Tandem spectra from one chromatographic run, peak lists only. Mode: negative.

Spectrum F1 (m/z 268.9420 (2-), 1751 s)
mass = 52.686; 118.668; 121.354; 150.457; 158.021; 159.517; 164.931; 166.911; 182.942; 184.921; 208.921; 218.484; 221.497; 226.932
int = 0.02; 0.03; 0.03; 0.03; 0.03; 0.03; 0.45; 1.00; 0.10; 0.36; 0.55; 0.03; 0.03; 0.89

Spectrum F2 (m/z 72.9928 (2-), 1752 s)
mass = 57.167; 66.516; 68.149; 70.438; 71.343; 72.993; 78.164; 86.474
int = 0.01; 0.01; 0.01; 0.01; 0.01; 1.00; 0.01; 0.01

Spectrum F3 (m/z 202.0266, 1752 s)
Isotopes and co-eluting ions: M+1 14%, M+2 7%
mass = 59.013; 60.017; 158.036; 202.027
int = 1.00; 0.12; 0.07; 0.06

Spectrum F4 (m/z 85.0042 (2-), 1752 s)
mass = 52.773; 57.993; 58.672; 64.340; 85.004; 92.348
int = 0.01; 0.09; 0.01; 0.01; 1.00; 0.01

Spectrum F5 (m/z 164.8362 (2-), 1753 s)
mass = 65.066; 69.188; 80.714; 91.633; 93.034; 93.262; 107.309; 110.316; 112.853; 115.892; 118.110; 122.559; 126.725; 164.836
int = 0.01; 0.01; 0.01; 0.01; 0.01; 0.01; 0.01; 0.01; 0.01; 0.01; 0.01; 0.01; 0.01; 1.00

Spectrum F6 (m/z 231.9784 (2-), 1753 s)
mass = 59.013; 187.989
int = 1.00; 0.10

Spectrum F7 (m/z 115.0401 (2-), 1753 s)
mass = 59.013; 63.042; 66.632; 69.034; 71.013; 71.050; 72.622; 73.040; 75.371; 95.349; 97.030; 109.235; 115.040; 124.107
int = 0.19; 0.03; 0.03; 0.03; 0.04; 1.00; 0.03; 0.12; 0.03; 0.03; 0.13; 0.03; 0.64; 0.03

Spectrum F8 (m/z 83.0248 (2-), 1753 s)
mass = 53.172; 55.726; 56.775; 62.756; 65.014; 66.286; 66.959; 77.173; 83.025; 86.333; 89.076
int = 0.04; 0.05; 0.05; 0.04; 0.08; 0.04; 0.08; 0.05; 1.00; 0.05; 0.05

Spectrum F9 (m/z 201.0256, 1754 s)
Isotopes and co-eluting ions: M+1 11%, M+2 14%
mass = 59.013; 157.036; 159.015; 201.026
int = 1.00; 0.09; 0.03; 0.06

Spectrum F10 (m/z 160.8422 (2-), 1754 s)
mass = 160.842; 160.893
int = 1.00; 0.01

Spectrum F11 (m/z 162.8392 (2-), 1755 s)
mass = 119.050; 162.839
int = 0.01; 1.00

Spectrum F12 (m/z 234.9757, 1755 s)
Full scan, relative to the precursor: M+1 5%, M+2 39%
mass = 59.013; 131.973; 175.963
int = 1.00; 0.10; 0.06

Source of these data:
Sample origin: Mus musculus
Instrument: Thermo Exactive Plus Orbitrap
Material: bone marrow-derived macrophages
Genotype: wild type
Method: HILIC, negative mode
Treatment: cystine starvation
Time: 9 h
Sample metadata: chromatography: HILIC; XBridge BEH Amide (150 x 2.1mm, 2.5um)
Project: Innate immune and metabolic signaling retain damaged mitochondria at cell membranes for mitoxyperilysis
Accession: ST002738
